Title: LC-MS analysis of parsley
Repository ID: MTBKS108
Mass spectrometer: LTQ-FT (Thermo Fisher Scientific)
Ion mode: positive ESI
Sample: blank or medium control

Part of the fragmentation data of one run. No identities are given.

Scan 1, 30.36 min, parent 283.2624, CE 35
strong (>30%): 265.163 247.288
medium (5-30%): 95.036 135.038 149.077 109.028 267.082 163.154 121.045 97.005 123.080 165.177 241.001
weak (<5%): 155.127 81.034 106.992 177.000 241.925

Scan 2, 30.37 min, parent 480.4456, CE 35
strong (>30%): 463.083
medium (5-30%): 403.377 461.384 381.981 400.881 282.032 478.552 462.126 412.836 435.101 179.122

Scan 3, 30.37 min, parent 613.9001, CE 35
strong (>30%): 596.966 578.154 269.680
medium (5-30%): 283.257

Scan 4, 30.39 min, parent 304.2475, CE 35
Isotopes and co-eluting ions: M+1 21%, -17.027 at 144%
strong (>30%): 286.838
medium (5-30%): 262.742 286.098 198.904 258.249
weak (<5%): 240.858 226.794 285.295 245.994 269.073 224.142

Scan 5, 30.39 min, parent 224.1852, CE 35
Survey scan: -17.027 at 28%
strong (>30%): 207.099 182.918
medium (5-30%): 208.088 206.166 178.076
weak (<5%): 200.871 163.975 179.143 164.929

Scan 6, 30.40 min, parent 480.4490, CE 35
strong (>30%): 469.200 435.518 438.860 462.542 338.911 299.151 406.979 439.960 349.077 361.171
medium (5-30%): 432.401 464.827 453.944 452.791

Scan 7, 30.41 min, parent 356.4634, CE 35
strong (>30%): 314.866 337.785 311.101
medium (5-30%): 339.344 286.939 297.135 309.842 173.214 291.214
weak (<5%): 313.311 286.247 288.155 251.117 277.003 268.048

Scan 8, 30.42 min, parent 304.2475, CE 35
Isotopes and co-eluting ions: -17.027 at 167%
strong (>30%): 287.019 286.096 262.827
medium (5-30%): 215.782 199.038
weak (<5%): 227.197 258.145 263.757 126.939

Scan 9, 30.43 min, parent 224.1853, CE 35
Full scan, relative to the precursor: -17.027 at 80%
strong (>30%): 207.144 182.904
medium (5-30%): 208.146 178.079
weak (<5%): 206.102 182.087 164.136 174.156

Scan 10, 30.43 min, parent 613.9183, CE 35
strong (>30%): 595.697 560.018
medium (5-30%): 585.555 378.082 604.105 568.034 498.354

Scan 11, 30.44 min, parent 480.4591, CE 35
strong (>30%): 393.191 471.864 381.986 461.936 278.250 419.979 462.771
medium (5-30%): 223.154

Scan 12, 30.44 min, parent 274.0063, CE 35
strong (>30%): 255.241 256.120 217.134 149.071 191.167 161.190 107.076 239.120
medium (5-30%): 142.896 202.059 232.967 232.155 163.139 256.979 229.243 203.088 108.972 93.101

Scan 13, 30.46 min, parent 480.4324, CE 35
strong (>30%): 433.913 459.968 462.092 189.086 463.046 419.875 438.881
medium (5-30%): 400.180 254.209 395.212

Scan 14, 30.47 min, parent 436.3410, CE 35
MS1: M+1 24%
strong (>30%): 392.057 391.397
medium (5-30%): 149.088 419.156
weak (<5%): 378.307 401.487 395.967

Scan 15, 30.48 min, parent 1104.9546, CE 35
strong (>30%): 1086.495 905.316

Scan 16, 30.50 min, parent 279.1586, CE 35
strong (>30%): 204.912 148.959
medium (5-30%): 261.268 166.868

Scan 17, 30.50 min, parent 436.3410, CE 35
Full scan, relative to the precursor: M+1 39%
strong (>30%): 391.968
medium (5-30%): 419.295
weak (<5%): 395.949 279.870 421.058 425.762

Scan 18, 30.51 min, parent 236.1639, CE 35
strong (>30%): 166.049
medium (5-30%): 151.038
weak (<5%): 221.163

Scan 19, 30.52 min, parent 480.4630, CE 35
strong (>30%): 466.820 423.035 439.817 444.989 437.073
medium (5-30%): 406.784 444.214 400.710 462.788 438.849

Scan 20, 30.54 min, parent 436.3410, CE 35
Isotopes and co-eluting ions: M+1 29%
strong (>30%): 391.125
medium (5-30%): 390.470
weak (<5%): 149.027

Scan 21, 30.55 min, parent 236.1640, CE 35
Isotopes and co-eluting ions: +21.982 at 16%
strong (>30%): 165.971
medium (5-30%): 151.096
weak (<5%): 221.208

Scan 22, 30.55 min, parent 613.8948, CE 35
strong (>30%): 578.236 596.888 281.948 357.966 447.290
medium (5-30%): 519.486 599.395 596.140

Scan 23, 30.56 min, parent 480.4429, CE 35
strong (>30%): 465.952 463.194 461.979 438.278 281.186 395.986 460.275 408.082
medium (5-30%): 471.555 270.097

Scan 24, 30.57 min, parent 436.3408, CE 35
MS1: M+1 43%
strong (>30%): 390.971
weak (<5%): 149.072

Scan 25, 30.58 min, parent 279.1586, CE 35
strong (>30%): 204.863
medium (5-30%): 149.073
weak (<5%): 261.077 167.036

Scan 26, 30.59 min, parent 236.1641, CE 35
strong (>30%): 166.005
medium (5-30%): 151.003
weak (<5%): 221.116

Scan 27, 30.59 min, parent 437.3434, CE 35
strong (>30%): 391.859
weak (<5%): 261.314 149.025

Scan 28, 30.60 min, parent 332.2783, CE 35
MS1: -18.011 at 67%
strong (>30%): 314.059 287.059
medium (5-30%): 290.890 315.855 315.152 273.107 290.044 199.237 172.925 250.843 296.891 252.092 309.203 218.192 243.179 308.076
weak (<5%): 278.901 305.827

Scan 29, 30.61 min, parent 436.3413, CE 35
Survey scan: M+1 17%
strong (>30%): 390.986
weak (<5%): 278.977 148.932 418.760

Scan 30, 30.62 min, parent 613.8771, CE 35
strong (>30%): 582.245 568.117

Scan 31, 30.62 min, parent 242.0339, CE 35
strong (>30%): 200.901 223.103 224.036
medium (5-30%): 149.150 206.132 123.087 199.921 205.209 135.058 159.063 225.166 221.990 82.931 95.082 211.918 85.104 109.121 150.044

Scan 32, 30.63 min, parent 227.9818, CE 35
strong (>30%): 186.925
medium (5-30%): 209.122
weak (<5%): 209.940 191.183

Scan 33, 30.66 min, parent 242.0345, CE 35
strong (>30%): 200.813
medium (5-30%): 223.064 224.138 188.013 108.961 121.025 213.930
weak (<5%): 205.113 150.154 122.992 149.180 163.142 197.216 134.949 165.210 99.108

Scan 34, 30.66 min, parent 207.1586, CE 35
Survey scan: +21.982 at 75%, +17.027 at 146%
strong (>30%): 150.985 133.080
medium (5-30%): 144.934 88.913 189.094

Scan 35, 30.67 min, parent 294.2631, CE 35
strong (>30%): 249.010
medium (5-30%): 276.173
weak (<5%): 252.965 277.146 231.010

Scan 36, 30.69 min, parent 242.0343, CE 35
strong (>30%): 201.022 224.169
medium (5-30%): 223.275 205.260
weak (<5%): 149.112 135.032 116.097 206.806 94.916 171.210 219.154 183.792 213.954 183.176 205.931

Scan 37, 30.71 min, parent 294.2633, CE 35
strong (>30%): 249.076
weak (<5%): 276.093 172.837 252.905 230.974 277.125

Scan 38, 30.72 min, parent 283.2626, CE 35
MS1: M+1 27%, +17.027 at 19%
strong (>30%): 265.270 247.272
medium (5-30%): 94.931 109.064 135.105 149.042 163.211 177.098 120.941 267.011 241.104 123.019 151.182 97.102
weak (<5%): 81.052 125.024 92.970 141.171

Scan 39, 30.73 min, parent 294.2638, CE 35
strong (>30%): 249.062
weak (<5%): 276.017 253.024 173.024

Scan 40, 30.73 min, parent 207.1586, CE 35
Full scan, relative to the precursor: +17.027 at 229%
strong (>30%): 151.008 132.936 145.057
medium (5-30%): 88.976 189.198
weak (<5%): 100.856

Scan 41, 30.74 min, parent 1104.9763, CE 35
strong (>30%): 1052.504

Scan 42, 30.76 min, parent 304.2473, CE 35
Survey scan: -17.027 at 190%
strong (>30%): 287.126 262.856
medium (5-30%): 199.092 259.294 241.180 288.879 218.790 283.984 194.976 258.024 186.162 137.130 243.966 100.047 138.132 165.059
weak (<5%): 188.966 228.837

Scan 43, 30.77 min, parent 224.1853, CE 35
strong (>30%): 207.003 182.921
medium (5-30%): 208.105 178.026 200.880

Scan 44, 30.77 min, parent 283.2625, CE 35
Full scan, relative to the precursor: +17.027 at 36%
strong (>30%): 265.182
medium (5-30%): 135.071 95.001 109.043 149.063 267.127 241.126 163.103 123.009 169.134 111.040 121.078 151.153
weak (<5%): 268.205 137.033 181.172 107.143 237.057

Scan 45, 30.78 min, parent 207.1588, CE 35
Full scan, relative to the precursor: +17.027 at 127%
strong (>30%): 150.974 133.083 145.063
medium (5-30%): 89.057 189.091
weak (<5%): 106.944 118.960 123.022 135.039 148.934

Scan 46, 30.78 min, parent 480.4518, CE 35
strong (>30%): 462.003 460.997 445.436 437.016 422.362 463.198 406.841 383.120
medium (5-30%): 439.462 435.706 398.882 451.492 460.294 442.129

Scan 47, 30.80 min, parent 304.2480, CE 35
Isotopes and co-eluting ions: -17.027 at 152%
strong (>30%): 286.859 285.976 262.859
medium (5-30%): 198.989 259.058 280.935 241.083 270.030 258.109 111.001 227.917 124.029
weak (<5%): 262.114 153.155 123.039 291.770 178.037 273.745

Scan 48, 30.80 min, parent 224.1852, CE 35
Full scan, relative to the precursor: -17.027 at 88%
strong (>30%): 207.058 182.880
medium (5-30%): 208.055 206.061 200.797 177.996
weak (<5%): 164.962 180.899

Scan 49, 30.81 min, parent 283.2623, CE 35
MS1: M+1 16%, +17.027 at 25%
strong (>30%): 265.218
medium (5-30%): 94.961 149.143 135.083 163.141 109.045 266.849 241.140 237.123 121.102 177.139 136.933
weak (<5%): 213.167 123.121 151.007 169.133 155.041 93.077

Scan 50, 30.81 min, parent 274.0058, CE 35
strong (>30%): 232.803 256.247 217.231 255.113 148.990 163.197 191.086 204.010 189.228
medium (5-30%): 203.180 229.002 231.263 163.972 139.044 175.213 171.056 229.952 201.785

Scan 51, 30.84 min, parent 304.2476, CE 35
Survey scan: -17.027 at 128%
strong (>30%): 287.053 262.904 286.211
medium (5-30%): 241.224 261.898 110.911
weak (<5%): 228.032 170.837 231.889 244.074 257.914 277.312 150.047 268.937

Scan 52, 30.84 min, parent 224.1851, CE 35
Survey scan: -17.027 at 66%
strong (>30%): 207.090 182.855 208.101
medium (5-30%): 200.979 206.116
weak (<5%): 177.869 209.983 164.960

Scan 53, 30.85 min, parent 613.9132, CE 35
strong (>30%): 269.095 596.714 498.393 572.931 529.258 578.074 346.994
medium (5-30%): 597.445

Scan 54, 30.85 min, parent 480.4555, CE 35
strong (>30%): 471.156 461.858 463.033 433.999
medium (5-30%): 358.836 338.251 420.959 406.797 439.155

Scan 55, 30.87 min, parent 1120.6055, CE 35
strong (>30%): 778.203
medium (5-30%): 766.602

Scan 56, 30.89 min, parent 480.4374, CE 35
strong (>30%): 463.086 326.985 453.197 408.023 390.750 433.748 461.786 439.383
medium (5-30%): 419.967 407.026 442.934 444.769 409.690

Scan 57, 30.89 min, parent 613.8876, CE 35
strong (>30%): 596.119 600.274 572.935 595.344 450.031 577.414 282.208 284.056 269.983 567.886
medium (5-30%): 558.340

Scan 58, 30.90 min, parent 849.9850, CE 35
strong (>30%): 745.871

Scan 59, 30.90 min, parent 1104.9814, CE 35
strong (>30%): 1050.958

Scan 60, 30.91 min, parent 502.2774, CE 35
strong (>30%): 455.853
medium (5-30%): 426.747 406.071 355.022 484.414 369.703

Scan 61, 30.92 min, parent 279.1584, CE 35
strong (>30%): 204.829
medium (5-30%): 148.975 166.992
weak (<5%): 261.047 270.254

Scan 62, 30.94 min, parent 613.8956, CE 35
strong (>30%): 568.208 596.545 356.179 578.835 572.808 599.432 539.270 470.294 595.145 530.136
medium (5-30%): 588.535

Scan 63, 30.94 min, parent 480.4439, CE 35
strong (>30%): 417.290 406.860 459.143 434.414 420.350 462.062 463.269 451.433 456.345
medium (5-30%): 376.070 475.378 410.079 437.843

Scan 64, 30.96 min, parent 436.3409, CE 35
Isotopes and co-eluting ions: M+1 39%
strong (>30%): 391.107
medium (5-30%): 390.349
weak (<5%): 148.944 418.013

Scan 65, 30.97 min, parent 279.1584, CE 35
strong (>30%): 204.779
medium (5-30%): 148.887 261.203
weak (<5%): 204.149 167.033

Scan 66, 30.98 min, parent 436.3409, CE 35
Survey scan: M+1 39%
strong (>30%): 392.041
medium (5-30%): 395.943 419.849
weak (<5%): 419.151 149.062 324.082 393.423

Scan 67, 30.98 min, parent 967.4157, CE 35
strong (>30%): 693.933 826.289 921.524

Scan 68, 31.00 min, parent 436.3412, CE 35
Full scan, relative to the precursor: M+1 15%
strong (>30%): 391.005

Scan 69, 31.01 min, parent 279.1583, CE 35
strong (>30%): 204.987 148.973
medium (5-30%): 261.089
weak (<5%): 166.977 221.070 243.162 237.968

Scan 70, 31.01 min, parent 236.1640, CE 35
strong (>30%): 166.002
medium (5-30%): 150.972
weak (<5%): 221.102

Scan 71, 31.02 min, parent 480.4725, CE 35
strong (>30%): 433.922 462.033 449.225 444.130 442.119 463.348 312.264 317.997 420.771
medium (5-30%): 458.198 418.212 437.728 351.174 301.025 452.467

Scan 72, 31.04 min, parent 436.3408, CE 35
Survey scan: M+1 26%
strong (>30%): 391.185
medium (5-30%): 390.470 148.964
weak (<5%): 278.795 418.127

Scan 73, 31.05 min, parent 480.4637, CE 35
strong (>30%): 433.836 450.876 463.348 416.923 435.470 461.800
medium (5-30%): 390.252 239.300 345.337 381.880 373.048 443.786

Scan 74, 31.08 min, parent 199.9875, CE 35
strong (>30%): 158.944
medium (5-30%): 182.981
weak (<5%): 181.986 181.087 111.019 97.042 83.029 98.110
